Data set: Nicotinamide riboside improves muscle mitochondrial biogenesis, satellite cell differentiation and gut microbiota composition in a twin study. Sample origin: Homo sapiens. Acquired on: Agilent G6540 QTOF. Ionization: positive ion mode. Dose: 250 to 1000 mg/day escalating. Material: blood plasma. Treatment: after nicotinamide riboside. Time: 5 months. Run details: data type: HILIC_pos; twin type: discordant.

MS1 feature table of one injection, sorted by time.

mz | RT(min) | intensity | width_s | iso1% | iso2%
206.139 | 11.40 | 4.5e2 | 15 | - | -
406.204 | 11.40 | 4.2e2 | 15 | - | -
185.083 | 11.40 | 4.1e2 | 4 | - | -
454.374 | 11.41 | 5.9e2 | 42 | - | -
408.331 | 11.41 | 5.2e2 | 9 | - | -
107.070 | 11.42 | 4.9e2 | 11 | - | -
131.082 | 11.42 | 3.8e2 | 9 | - | -
466.375 | 11.43 | 4.8e2 | 10 | - | -
306.280 | 11.43 | 4.4e2 | 5 | - | -
61.039 | 11.43 | 4.4e2 | 6 | - | -
476.302 | 11.43 | 4.2e2 | 9 | - | -
399.361 | 11.43 | 4.0e2 | 12 | - | -
239.149 | 11.44 | 1.2e3 | 34 | - | -
272.258 | 11.44 | 8.3e2 | 4 | - | -
325.202 | 11.44 | 7.0e2 | 9 | - | -
371.328 | 11.44 | 5.4e2 | 14 | - | -
171.149 | 11.44 | 5.2e2 | 18 | - | -
223.215 | 11.44 | 4.3e2 | 7 | - | -
396.358 | 11.44 | 4.0e2 | 7 | - | -
313.329 | 11.45 | 6.7e2 | 14 | - | -
171.103 | 11.45 | 4.9e2 | 7 | - | -
196.151 | 11.45 | 4.0e2 | 7 | - | -
419.316 | 11.45 | 3.9e2 | 6 | - | -
227.171 | 11.46 | 1.6e3 | 13 | - | -
206.190 | 11.46 | 6.3e2 | 33 | - | -
235.132 | 11.46 | 5.7e2 | 9 | - | -
242.217 | 11.46 | 5.4e2 | 10 | - | -
157.134 | 11.46 | 5.4e2 | 10 | - | -
255.206 | 11.46 | 5.2e2 | 13 | - | -
240.196 | 11.46 | 4.8e2 | 7 | - | -
629.500 | 11.46 | 4.2e2 | 7 | - | -
251.185 | 11.47 | 6.0e2 | 15 | - | -
211.171 | 11.47 | 4.0e2 | 10 | - | -
256.175 | 11.48 | 7.2e2 | 20 | - | -
356.078 | 11.48 | 4.9e2 | 4 | - | -
226.123 | 11.48 | 4.7e2 | 22 | - | -
572.437 | 11.49 | 5.0e2 | 6 | - | -
440.381 | 11.49 | 4.6e2 | 13 | - | -
392.339 | 11.49 | 4.3e2 | 9 | - | -
422.342 | 11.49 | 4.0e2 | 4 | - | -
